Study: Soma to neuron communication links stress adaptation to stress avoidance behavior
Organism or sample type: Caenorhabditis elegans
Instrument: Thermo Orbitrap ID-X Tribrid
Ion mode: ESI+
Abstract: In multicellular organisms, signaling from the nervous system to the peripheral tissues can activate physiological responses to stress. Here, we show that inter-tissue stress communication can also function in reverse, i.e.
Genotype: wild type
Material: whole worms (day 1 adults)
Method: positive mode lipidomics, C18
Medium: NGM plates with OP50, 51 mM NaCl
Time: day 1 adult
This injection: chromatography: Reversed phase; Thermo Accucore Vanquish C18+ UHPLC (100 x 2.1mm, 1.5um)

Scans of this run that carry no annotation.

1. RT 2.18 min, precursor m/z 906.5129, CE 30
124.9996 ... 179
128.0741 ... 123
184.0428 ... 161
184.0731 ... 9999
185.0773 ... 359
203.1607 ... 131
701.7006 ... 113

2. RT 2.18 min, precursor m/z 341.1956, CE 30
59.8230 ... 7764
63.7547 ... 9290
68.1292 ... 8076
91.8112 ... 8791
92.4129 ... 7878
208.8846 ... 7926
271.5376 ... 9999
283.6642 ... 8082

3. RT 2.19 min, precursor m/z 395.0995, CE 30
89.0597 ... 4304
105.0334 ... 9999
149.0230 ... 5341
225.1284 ... 3628
238.9855 ... 7724
256.9947 ... 8153
264.9644 ... 7216
282.9753 ... 9696

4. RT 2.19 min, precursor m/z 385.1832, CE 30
63.0289 ... 4792
85.0284 ... 6064
100.9245 ... 4836
109.0650 ... 9999
150.1928 ... 4714
220.0004 ... 4780
319.9038 ... 4892
376.8788 ... 4702

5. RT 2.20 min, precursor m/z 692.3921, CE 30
86.0964 ... 372
125.0007 ... 140
184.0731 ... 9999
185.0766 ... 261
224.0372 ... 114
262.0114 ... 110
429.9781 ... 101
692.3994 ... 213

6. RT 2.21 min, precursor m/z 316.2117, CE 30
97.0651 ... 4852
102.0909 ... 9999
111.0434 ... 6586
165.1567 ... 4449
216.1236 ... 6857
229.9292 ... 4242

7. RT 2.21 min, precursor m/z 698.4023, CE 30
86.0963 ... 430
99.9167 ... 329
184.0731 ... 9999
209.9753 ... 366
338.2596 ... 337
366.1302 ... 347
462.1975 ... 379
508.0644 ... 403

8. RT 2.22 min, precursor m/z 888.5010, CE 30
122.0312 ... 199
148.1659 ... 222
184.0729 ... 9999
223.2361 ... 193
322.2284 ... 205
353.1089 ... 216
482.9751 ... 208
503.5359 ... 218
606.8457 ... 214
705.4405 ... 298

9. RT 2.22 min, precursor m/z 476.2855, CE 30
53.8407 ... 8588
64.1432 ... 9399
67.1827 ... 9479
87.0547 ... 8698
96.1934 ... 9488
96.5405 ... 9999
335.2605 ... 9444

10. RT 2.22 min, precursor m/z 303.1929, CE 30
123.1165 ... 9189
180.3465 ... 5297
303.1919 ... 9999

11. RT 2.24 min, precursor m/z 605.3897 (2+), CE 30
130.7577 ... 1293
137.4254 ... 1388
184.0730 ... 6840
216.1232 ... 2829
247.6825 ... 1121
260.1483 ... 1481
280.3608 ... 1260
298.2015 ... 1891
345.9905 ... 1133
356.7415 ... 1431
454.7922 ... 1661
498.3335 ... 1825
498.8106 ... 1352
529.0004 ... 1329
605.3935 ... 9999
1053.0177 ... 1306

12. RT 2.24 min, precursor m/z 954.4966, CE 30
124.9994 ... 377
184.0732 ... 9999
185.0775 ... 302
283.7061 ... 295

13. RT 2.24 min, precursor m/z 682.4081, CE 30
86.0964 ... 360
124.9995 ... 148
184.0732 ... 9999
185.0766 ... 283

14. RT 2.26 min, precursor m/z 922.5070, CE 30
101.0787 ... 112
124.9999 ... 262
184.0730 ... 9999
216.2218 ... 107
250.3132 ... 113
605.0306 ... 116

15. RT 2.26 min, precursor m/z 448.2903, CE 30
60.0807 ... 3703
85.0283 ... 9412
88.1121 ... 9999
95.0857 ... 2849
97.0646 ... 2791
123.0810 ... 3063
157.0488 ... 2512
192.0883 ... 2754

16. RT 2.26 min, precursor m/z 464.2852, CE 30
58.0866 ... 9999
212.1111 ... 9052
300.4269 ... 9120
323.2557 ... 8451

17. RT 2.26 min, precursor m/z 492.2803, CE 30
59.0602 ... 4934
88.1119 ... 5390
93.9225 ... 3728
97.0649 ... 3628
363.1720 ... 9999

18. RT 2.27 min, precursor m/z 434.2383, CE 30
74.0963 ... 5864
88.1118 ... 9999
97.0645 ... 5663
200.2135 ... 4941

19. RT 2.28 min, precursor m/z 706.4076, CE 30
86.0962 ... 238
104.1067 ... 130
124.9993 ... 177
184.0731 ... 9999
185.0761 ... 147
706.4084 ... 265

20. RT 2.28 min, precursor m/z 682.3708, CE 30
86.0963 ... 321
124.9994 ... 141
184.0731 ... 9999
185.0765 ... 189

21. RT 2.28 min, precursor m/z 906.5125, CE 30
125.0001 ... 191
184.0428 ... 168
184.0731 ... 9999
185.0768 ... 285
207.1706 ... 119
498.6693 ... 124

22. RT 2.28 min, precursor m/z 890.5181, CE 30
104.1074 ... 290
125.0001 ... 272
138.9386 ... 101
184.0731 ... 9999
185.0771 ... 183
890.5220 ... 285

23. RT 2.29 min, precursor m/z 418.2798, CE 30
88.1119 ... 9999
97.0648 ... 9569
228.9529 ... 5766
261.0537 ... 6220
281.7852 ... 7065
395.7005 ... 6904

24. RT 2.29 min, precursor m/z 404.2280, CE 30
88.1120 ... 9999
89.9202 ... 4577
97.0646 ... 5668
101.0596 ... 4768
266.9537 ... 5800
279.0538 ... 4257

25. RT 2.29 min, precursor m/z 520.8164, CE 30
86.0963 ... 250
104.1066 ... 115
184.0732 ... 9999
185.0764 ... 439
216.1223 ... 111

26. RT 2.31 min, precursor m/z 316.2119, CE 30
52.9991 ... 2678
89.8780 ... 2441
102.0913 ... 5864
111.0435 ... 3469
155.0722 ... 3293
253.1364 ... 2661
316.2137 ... 9999

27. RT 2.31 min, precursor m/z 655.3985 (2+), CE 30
184.0732 ... 9999
202.1077 ... 1564
216.1236 ... 2531
223.0393 ... 567
298.2059 ... 510
334.7295 ... 646
360.1654 ... 730
406.7569 ... 652
548.3380 ... 909
548.8439 ... 1178
655.4009 ... 5112
722.6032 ... 640
1126.6224 ... 1311
1127.6464 ... 629

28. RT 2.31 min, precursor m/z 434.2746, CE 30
88.1123 ... 8363
97.0646 ... 9999
113.0594 ... 9750
324.2441 ... 6493
426.4912 ... 6933

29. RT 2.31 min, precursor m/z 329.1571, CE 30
92.9817 ... 7338
148.1777 ... 6816
183.0641 ... 8817
258.9289 ... 8495
329.1568 ... 9999

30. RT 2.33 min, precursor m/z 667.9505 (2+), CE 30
166.1592 ... 438
184.0731 ... 9999
184.1694 ... 529
202.1074 ... 790
249.8344 ... 278
276.1106 ... 288
284.1859 ... 554
302.1971 ... 430
334.7290 ... 346
375.7679 ... 462
376.2709 ... 358
385.2703 ... 1186
402.2161 ... 307
411.9767 ... 316
467.3481 ... 516
476.3188 ... 973
476.8177 ... 666
485.2867 ... 684
517.3575 ... 1305
517.8579 ... 333
567.3637 ... 514
667.9507 ... 8622
768.4622 ... 402
850.5484 ... 456
868.5518 ... 837
1151.7356 ... 2837
1152.7300 ... 1451

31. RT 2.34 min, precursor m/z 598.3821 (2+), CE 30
166.1599 ... 742
184.0742 ... 1135
184.1696 ... 1980
202.1085 ... 1644
225.7750 ... 984
245.5984 ... 810
246.1050 ... 849
246.1327 ... 4357
258.7854 ... 775
278.1992 ... 901
298.5195 ... 839
325.7234 ... 1435
334.7272 ... 2181
375.7683 ... 2519
376.2692 ... 1058
406.7515 ... 1664
447.7870 ... 1206
476.3194 ... 3476
476.8195 ... 2605
528.3284 ... 1106
548.3395 ... 2162
548.8418 ... 1483
598.3830 ... 9999
699.1521 ... 927
715.7421 ... 821
773.4773 ... 854
868.5595 ... 1291
1172.6926 ... 912

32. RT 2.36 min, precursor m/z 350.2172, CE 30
224.6304 ... 9999

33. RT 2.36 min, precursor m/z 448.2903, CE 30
88.1121 ... 9999
97.0645 ... 3833
109.1011 ... 2661
175.1471 ... 2993

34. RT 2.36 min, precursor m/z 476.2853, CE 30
59.0603 ... 2896
84.0808 ... 4164
97.0648 ... 2945
99.0442 ... 3057
116.0708 ... 3729
216.1723 ... 5229
233.1542 ... 5693
375.2632 ... 9999

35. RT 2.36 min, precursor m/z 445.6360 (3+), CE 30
165.6469 ... 1554
202.1078 ... 4272
234.1780 ... 3325
241.1546 ... 1490
305.6428 ... 1667
334.7282 ... 9999
335.2289 ... 3022
387.2513 ... 2744
445.6324 ... 8695
485.2881 ... 2561
576.3705 ... 3078
576.8671 ... 1971
585.3757 ... 6093
727.7045 ... 1680

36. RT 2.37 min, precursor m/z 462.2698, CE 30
88.1118 ... 7524
97.0644 ... 7704
149.0258 ... 5097
172.8302 ... 4023
184.0737 ... 9999
185.1287 ... 8056
299.2610 ... 6586
401.2878 ... 4836

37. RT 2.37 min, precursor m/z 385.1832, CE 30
88.1119 ... 8461
108.0700 ... 3591
109.0649 ... 9999
128.9226 ... 4299
283.8601 ... 4384
347.2779 ... 4262

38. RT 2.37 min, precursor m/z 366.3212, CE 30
57.0697 ... 4455
71.0857 ... 9350
83.0855 ... 5869
85.1010 ... 9999
89.0599 ... 3396
100.9433 ... 3176
133.0864 ... 3823
161.0970 ... 3183
171.0868 ... 3447
184.0736 ... 4943
202.8810 ... 2951
207.1874 ... 3264

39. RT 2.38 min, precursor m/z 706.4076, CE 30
86.0963 ... 324
104.1070 ... 127
124.9995 ... 136
184.0732 ... 9999
185.0762 ... 126
706.4057 ... 297

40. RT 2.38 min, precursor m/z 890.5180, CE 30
101.0139 ... 106
104.1067 ... 155
125.0002 ... 272
184.0732 ... 9999
185.0764 ... 242
229.8214 ... 104
872.5098 ... 118
890.5152 ... 294

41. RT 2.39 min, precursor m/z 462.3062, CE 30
59.0604 ... 4816
60.0872 ... 3603
88.1123 ... 7821
99.0434 ... 4714
124.0412 ... 3591
184.0730 ... 9999
185.1299 ... 7680
305.2607 ... 4694

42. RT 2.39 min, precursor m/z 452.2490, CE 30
62.0597 ... 2376
115.9584 ... 2228
311.2584 ... 9999
367.5795 ... 2308

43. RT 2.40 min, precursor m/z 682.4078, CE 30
86.0964 ... 222
104.1063 ... 105
124.9992 ... 147
184.0732 ... 9999
184.0952 ... 113
185.0764 ... 200
682.4093 ... 132

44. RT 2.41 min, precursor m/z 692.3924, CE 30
76.0256 ... 113
86.0964 ... 392
184.0732 ... 9999
256.2664 ... 164
328.9259 ... 126
692.3975 ... 367

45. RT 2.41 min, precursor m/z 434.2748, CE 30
72.7212 ... 4345
78.7063 ... 4253
88.1118 ... 9999
97.0649 ... 5449
101.4423 ... 3786
107.6134 ... 3906
112.4400 ... 4133
184.0757 ... 4416

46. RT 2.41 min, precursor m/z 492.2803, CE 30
52.7364 ... 3842
59.2294 ... 4563
71.4624 ... 5024
75.2313 ... 4497
88.1117 ... 5790
121.1011 ... 6454
363.1716 ... 9999

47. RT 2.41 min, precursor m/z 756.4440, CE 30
115.9370 ... 265
147.1669 ... 266
184.0731 ... 9999
298.0507 ... 265
402.1837 ... 259
455.3369 ... 257
476.6618 ... 281
645.5753 ... 280

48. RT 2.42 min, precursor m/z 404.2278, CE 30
57.9446 ... 6493
60.2798 ... 6659
88.1123 ... 9999
109.0644 ... 6557

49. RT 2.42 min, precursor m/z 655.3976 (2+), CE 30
166.1594 ... 807
184.0736 ... 4099
184.1693 ... 998
202.1077 ... 1498
216.1228 ... 5082
309.2944 ... 898
320.1263 ... 773
334.7257 ... 1070
346.1477 ... 1162
356.7002 ... 946
360.1653 ... 820
485.2891 ... 784
548.3381 ... 2411
548.8414 ... 1448
605.8578 ... 903
629.3242 ... 999
643.5708 ... 780
655.4015 ... 9999
1012.6019 ... 961
1126.6356 ... 1350

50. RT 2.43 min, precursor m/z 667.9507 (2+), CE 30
166.1594 ... 285
184.0731 ... 9838
184.1695 ... 470
202.1072 ... 938
207.3884 ... 297
284.1857 ... 498
302.1968 ... 489
367.2646 ... 361
375.7664 ... 626
376.2635 ... 435
385.2685 ... 1504
467.3480 ... 359
476.3159 ... 1284
476.8171 ... 616
485.2842 ... 551
517.3507 ... 1556
517.8536 ... 771
531.8734 ... 298
567.3674 ... 538
667.9500 ... 9999
768.4648 ... 446
868.5547 ... 1260
1082.8405 ... 311
1151.7264 ... 2780
1152.7253 ... 1852

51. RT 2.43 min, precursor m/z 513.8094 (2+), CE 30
123.1169 ... 5854
133.0869 ... 1190
159.0663 ... 1428
166.1581 ... 1250
178.0740 ... 1164
202.1076 ... 3940
216.1229 ... 9999
246.1334 ... 9936
284.6841 ... 4873
285.1839 ... 2291
291.1948 ... 1722
297.6925 ... 1284
391.7455 ... 7480
392.2444 ... 1833
406.7498 ... 4838
407.2499 ... 2208
485.2863 ... 3650
513.8065 ... 8246
699.4053 ... 2976
713.7674 ... 1340
729.4191 ... 3025
